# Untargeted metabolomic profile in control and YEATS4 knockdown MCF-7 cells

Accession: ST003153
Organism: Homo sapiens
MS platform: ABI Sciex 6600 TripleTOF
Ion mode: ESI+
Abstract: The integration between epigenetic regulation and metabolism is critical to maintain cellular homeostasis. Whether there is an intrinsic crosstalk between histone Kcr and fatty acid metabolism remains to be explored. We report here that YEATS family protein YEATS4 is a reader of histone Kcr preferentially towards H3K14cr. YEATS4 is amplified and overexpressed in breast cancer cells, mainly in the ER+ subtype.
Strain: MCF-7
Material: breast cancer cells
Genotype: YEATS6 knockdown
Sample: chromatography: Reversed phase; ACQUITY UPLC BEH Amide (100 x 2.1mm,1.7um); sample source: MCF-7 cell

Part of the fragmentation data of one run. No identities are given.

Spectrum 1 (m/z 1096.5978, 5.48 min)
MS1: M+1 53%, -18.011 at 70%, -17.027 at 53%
88.9175	15
130.0757	15
152.1992	15
195.9751	15
249.9940	15
259.7761	15
607.5714	29
842.5250	29
1036.1230	29
1096.5896	100

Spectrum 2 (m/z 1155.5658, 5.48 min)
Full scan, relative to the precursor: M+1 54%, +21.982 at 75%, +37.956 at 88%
149.8796	4
195.9830	8
353.0071	4
364.3157	4
429.9926	4
494.1088	4
513.0812	4
589.1013	8
1096.5990	8
1155.5631	100

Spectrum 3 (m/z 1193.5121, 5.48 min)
73.9699	5
77.1089	5
119.0855	10
126.0537	5
128.0814	5
195.9830	5
230.1182	5
1008.8637	10
1155.5631	54
1193.5203	100

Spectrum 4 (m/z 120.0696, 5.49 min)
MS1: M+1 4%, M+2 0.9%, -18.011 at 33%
56.0514	100
57.0352	15
74.0618	18

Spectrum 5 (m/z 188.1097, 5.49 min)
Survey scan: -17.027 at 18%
42.0342	4
56.0514	34
57.0363	4
59.0610	4
60.0458	2
74.0618	8
83.0617	2
84.0470	100
85.0316	5
130.0532	11

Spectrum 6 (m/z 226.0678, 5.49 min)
56.0514	5
57.0703	10
59.0642	5
72.0808	10
84.0457	100
85.0290	10
107.0553	10
120.0566	20
125.0694	10
130.0516	25

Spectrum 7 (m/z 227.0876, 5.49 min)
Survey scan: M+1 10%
81.0250	25
83.0655	75
84.0844	75
86.0976	25
107.0902	25
110.0747	100
124.0906	75
136.0934	25
154.0425	25
209.0672	25

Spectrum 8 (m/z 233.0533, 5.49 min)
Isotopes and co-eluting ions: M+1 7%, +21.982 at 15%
52.0028	5
56.0493	5
56.9641	15
59.0524	5
69.9985	15
72.9605	20
83.9774	5
84.0844	5
113.9897	100
174.0567	10

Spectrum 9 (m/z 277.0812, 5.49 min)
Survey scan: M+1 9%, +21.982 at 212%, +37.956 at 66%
46.0483	3
57.9741	3
70.0091	3
71.9556	6
72.9617	11
86.9788	3
98.9776	6
113.9882	100
131.9997	6
189.0221	45

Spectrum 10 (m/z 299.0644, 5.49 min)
113.9867	3
153.9815	100
180.0046	3
192.9940	11
211.0083	38
229.0151	2
272.7107	2

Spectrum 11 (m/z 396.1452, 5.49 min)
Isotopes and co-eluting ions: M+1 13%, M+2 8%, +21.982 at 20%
113.9912	5
153.9850	4
189.0259	100
207.0320	8
233.0588	8

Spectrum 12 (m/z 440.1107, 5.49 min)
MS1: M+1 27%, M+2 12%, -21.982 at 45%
164.0354	34
189.0259	10
232.9880	30
250.9971	23
255.0365	19
277.0164	100
308.0294	26
321.0494	51
352.0544	28
396.0712	13
